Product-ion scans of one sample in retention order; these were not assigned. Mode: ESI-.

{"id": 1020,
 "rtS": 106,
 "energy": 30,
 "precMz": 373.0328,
 "mz": [139.2766, 149.0596, 233.0488],
 "int": [33.62, 100.00, 73.34]}

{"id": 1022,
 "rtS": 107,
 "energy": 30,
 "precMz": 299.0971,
 "mz": [126.9056],
 "int": [100.00]}

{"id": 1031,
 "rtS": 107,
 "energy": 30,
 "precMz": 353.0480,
 "mz": [135.0448, 152.0115, 153.0173, 179.0351, 191.0561],
 "int": [60.99, 12.76, 7.26, 29.59, 100.00]}

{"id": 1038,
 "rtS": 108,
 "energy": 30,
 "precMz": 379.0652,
 "mz": [173.0456],
 "int": [100.00]}

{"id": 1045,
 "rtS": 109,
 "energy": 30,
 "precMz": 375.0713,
 "mz": [201.0152],
 "int": [100.00]}

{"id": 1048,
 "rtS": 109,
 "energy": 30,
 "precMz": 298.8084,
 "mz": [126.9040],
 "int": [100.00]}

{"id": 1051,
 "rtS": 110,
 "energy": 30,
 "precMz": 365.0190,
 "mz": [109.0294, 119.0505, 120.9966, 210.9914],
 "int": [50.78, 60.84, 63.13, 100.00]}

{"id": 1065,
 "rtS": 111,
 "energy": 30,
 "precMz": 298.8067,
 "mz": [126.9045],
 "int": [100.00]}

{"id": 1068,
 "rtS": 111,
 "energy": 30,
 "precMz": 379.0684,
 "mz": [173.0456],
 "int": [100.00]}

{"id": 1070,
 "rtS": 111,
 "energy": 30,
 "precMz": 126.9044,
 "mz": [126.9046],
 "int": [100.00]}

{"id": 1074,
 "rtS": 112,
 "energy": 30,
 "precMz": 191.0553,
 "mz": [111.5082],
 "int": [100.00]}

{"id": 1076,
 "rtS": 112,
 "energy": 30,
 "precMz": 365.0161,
 "mz": [120.9977, 153.0195, 210.9942],
 "int": [84.38, 100.00, 65.92]}

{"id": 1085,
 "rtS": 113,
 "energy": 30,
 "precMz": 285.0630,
 "mz": [108.0213],
 "int": [100.00]}

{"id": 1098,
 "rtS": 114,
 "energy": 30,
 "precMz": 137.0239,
 "mz": [108.0199],
 "int": [100.00]}

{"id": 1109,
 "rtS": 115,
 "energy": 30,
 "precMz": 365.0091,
 "mz": [120.9971],
 "int": [100.00]}

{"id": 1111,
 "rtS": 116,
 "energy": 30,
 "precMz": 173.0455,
 "mz": [133.7687],
 "int": [100.00]}

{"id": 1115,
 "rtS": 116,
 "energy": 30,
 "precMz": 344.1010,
 "mz": [123.2759],
 "int": [100.00]}

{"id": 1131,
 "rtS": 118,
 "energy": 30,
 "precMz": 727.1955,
 "mz": [199.0265, 554.1559],
 "int": [100.00, 62.84]}

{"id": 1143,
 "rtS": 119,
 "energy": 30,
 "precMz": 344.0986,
 "mz": [136.0398],
 "int": [100.00]}

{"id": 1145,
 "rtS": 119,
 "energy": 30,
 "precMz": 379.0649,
 "mz": [135.0446],
 "int": [100.00]}

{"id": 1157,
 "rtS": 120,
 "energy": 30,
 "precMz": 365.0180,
 "mz": [120.9962],
 "int": [100.00]}

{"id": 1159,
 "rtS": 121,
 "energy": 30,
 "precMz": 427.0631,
 "mz": [135.0461, 179.0350],
 "int": [100.00, 77.49]}

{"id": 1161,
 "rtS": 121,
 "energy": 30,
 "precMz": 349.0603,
 "mz": [349.0538],
 "int": [100.00]}

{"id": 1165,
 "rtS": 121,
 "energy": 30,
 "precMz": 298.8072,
 "mz": [126.9053],
 "int": [100.00]}

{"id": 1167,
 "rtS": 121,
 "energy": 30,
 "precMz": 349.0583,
 "mz": [349.0558],
 "int": [100.00]}

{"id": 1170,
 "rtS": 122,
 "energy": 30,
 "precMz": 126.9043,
 "mz": [126.9055],
 "int": [100.00]}

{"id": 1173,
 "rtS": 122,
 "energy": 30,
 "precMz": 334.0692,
 "mz": [136.0407, 156.3075],
 "int": [100.00, 51.90]}

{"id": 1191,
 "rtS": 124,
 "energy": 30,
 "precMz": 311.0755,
 "mz": [173.0463],
 "int": [100.00]}

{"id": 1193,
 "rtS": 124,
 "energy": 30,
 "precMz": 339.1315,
 "mz": [133.0292, 177.0199, 316.7334],
 "int": [31.84, 100.00, 4.01]}

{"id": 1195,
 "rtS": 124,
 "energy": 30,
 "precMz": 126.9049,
 "mz": [126.9051],
 "int": [100.00]}

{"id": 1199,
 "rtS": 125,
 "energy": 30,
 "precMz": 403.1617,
 "mz": [117.2848],
 "int": [100.00]}

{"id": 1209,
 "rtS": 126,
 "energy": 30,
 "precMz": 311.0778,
 "mz": [305.9109],
 "int": [100.00]}

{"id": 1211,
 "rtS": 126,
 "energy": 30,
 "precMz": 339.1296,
 "mz": [133.0289, 177.0188],
 "int": [13.81, 100.00]}

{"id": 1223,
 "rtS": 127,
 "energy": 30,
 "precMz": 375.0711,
 "mz": [177.0183],
 "int": [100.00]}

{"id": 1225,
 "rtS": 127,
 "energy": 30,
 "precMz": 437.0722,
 "mz": [391.0651],
 "int": [100.00]}

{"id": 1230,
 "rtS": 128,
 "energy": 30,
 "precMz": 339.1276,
 "mz": [105.0347, 133.0274, 157.9897, 177.0192],
 "int": [9.55, 12.98, 3.28, 100.00]}

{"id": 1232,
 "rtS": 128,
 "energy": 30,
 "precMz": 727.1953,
 "mz": [199.0255],
 "int": [100.00]}

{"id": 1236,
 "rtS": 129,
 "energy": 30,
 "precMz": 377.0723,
 "mz": [135.0471, 161.0257, 179.0367],
 "int": [100.00, 43.19, 82.96]}

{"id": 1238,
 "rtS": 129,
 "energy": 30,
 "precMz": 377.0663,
 "mz": [135.0451, 177.0202],
 "int": [100.00, 73.88]}

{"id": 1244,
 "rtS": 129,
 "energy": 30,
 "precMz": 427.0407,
 "mz": [135.0444, 144.5621, 176.3466, 179.0343, 207.0489],
 "int": [59.62, 22.73, 22.46, 100.00, 41.70]}

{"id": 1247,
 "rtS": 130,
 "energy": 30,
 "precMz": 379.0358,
 "mz": [241.0007],
 "int": [100.00]}

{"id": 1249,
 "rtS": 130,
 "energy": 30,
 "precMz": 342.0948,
 "mz": [135.0434],
 "int": [100.00]}

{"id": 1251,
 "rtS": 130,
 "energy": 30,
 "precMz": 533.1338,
 "mz": [179.0375, 191.0575, 240.6640, 447.5536],
 "int": [51.61, 100.00, 29.69, 29.69]}

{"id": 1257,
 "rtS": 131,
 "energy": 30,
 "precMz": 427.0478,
 "mz": [207.0508, 391.0617],
 "int": [82.28, 100.00]}

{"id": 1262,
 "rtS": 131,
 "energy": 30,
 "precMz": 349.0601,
 "mz": [230.0250, 349.0596],
 "int": [15.54, 100.00]}

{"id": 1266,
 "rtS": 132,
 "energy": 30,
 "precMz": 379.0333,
 "mz": [137.0231, 241.0021],
 "int": [77.39, 100.00]}

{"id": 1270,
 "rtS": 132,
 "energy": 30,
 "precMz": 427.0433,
 "mz": [101.6893, 135.0440, 179.0349, 391.0624],
 "int": [33.11, 44.97, 100.00, 73.73]}

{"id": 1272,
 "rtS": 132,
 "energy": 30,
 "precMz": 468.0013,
 "mz": [133.9043, 234.9680, 331.4128],
 "int": [36.91, 100.00, 38.96]}

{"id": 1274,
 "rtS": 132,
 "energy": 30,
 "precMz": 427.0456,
 "mz": [179.0345, 201.0183, 207.0511, 391.0629],
 "int": [79.64, 87.70, 76.76, 100.00]}

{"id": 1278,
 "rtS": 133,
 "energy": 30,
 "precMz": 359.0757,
 "mz": [135.0453],
 "int": [100.00]}

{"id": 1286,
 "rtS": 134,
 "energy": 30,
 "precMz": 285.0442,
 "mz": [119.0491],
 "int": [100.00]}

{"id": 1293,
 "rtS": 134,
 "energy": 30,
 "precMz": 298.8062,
 "mz": [126.9041, 213.1789],
 "int": [100.00, 18.58]}

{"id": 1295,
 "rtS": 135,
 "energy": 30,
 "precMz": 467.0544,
 "mz": [207.0509, 399.6984],
 "int": [100.00, 20.18]}

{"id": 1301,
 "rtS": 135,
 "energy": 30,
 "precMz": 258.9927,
 "mz": [130.0833, 135.0442],
 "int": [27.76, 100.00]}

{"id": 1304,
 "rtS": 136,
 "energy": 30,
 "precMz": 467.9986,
 "mz": [207.0508, 234.9710],
 "int": [95.26, 100.00]}

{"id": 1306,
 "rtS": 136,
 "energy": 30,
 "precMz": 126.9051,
 "mz": [126.9048],
 "int": [100.00]}

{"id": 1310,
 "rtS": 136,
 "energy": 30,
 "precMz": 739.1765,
 "mz": [207.0512],
 "int": [100.00]}

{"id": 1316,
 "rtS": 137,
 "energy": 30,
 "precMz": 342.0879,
 "mz": [134.0467],
 "int": [100.00]}

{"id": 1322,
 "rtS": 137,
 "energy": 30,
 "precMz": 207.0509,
 "mz": [129.0179],
 "int": [100.00]}

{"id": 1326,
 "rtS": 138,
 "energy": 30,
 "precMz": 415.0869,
 "mz": [207.0511],
 "int": [100.00]}

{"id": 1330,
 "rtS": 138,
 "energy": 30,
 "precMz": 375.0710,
 "mz": [177.0211],
 "int": [100.00]}

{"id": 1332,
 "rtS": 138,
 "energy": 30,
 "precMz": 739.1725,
 "mz": [207.0504],
 "int": [100.00]}

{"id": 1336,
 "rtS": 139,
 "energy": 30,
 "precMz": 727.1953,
 "mz": [199.0240],
 "int": [100.00]}

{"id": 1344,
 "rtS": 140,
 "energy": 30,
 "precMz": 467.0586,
 "mz": [207.0515],
 "int": [100.00]}

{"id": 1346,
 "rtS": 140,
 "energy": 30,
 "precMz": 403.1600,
 "mz": [403.1664],
 "int": [100.00]}

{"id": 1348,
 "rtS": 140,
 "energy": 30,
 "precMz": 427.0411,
 "mz": [161.0232, 207.0503, 391.0685],
 "int": [40.06, 95.12, 100.00]}

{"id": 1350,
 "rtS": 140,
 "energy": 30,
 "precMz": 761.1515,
 "mz": [167.4174, 391.0650],
 "int": [21.67, 100.00]}

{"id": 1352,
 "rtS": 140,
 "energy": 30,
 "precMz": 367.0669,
 "mz": [133.0288, 137.0233],
 "int": [83.35, 100.00]}

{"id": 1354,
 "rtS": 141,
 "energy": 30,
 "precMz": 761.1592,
 "mz": [270.3839, 391.0674],
 "int": [15.10, 100.00]}

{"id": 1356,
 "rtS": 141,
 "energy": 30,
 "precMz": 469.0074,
 "mz": [153.0209, 262.9639],
 "int": [73.97, 100.00]}

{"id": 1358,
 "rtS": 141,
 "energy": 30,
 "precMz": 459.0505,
 "mz": [405.7580],
 "int": [100.00]}

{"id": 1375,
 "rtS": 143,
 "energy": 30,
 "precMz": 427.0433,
 "mz": [135.0446, 201.0160, 207.0516, 391.0665],
 "int": [45.97, 77.98, 83.54, 100.00]}

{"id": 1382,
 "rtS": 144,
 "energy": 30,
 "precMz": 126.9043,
 "mz": [126.9041],
 "int": [100.00]}

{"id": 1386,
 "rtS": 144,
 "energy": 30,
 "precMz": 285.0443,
 "mz": [109.0284, 119.0498, 153.0183],
 "int": [41.16, 100.00, 51.12]}

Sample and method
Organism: Ipomoea batatas
MS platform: Shimadzu LCMS-9030
Sample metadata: strain: Atacama; method: reversed-phase C18, negative mode, Shimadzu LCMS-9030 qTOF; material: leaves; extract: 80% methanol; sample source: leaves Biological Replication
Project: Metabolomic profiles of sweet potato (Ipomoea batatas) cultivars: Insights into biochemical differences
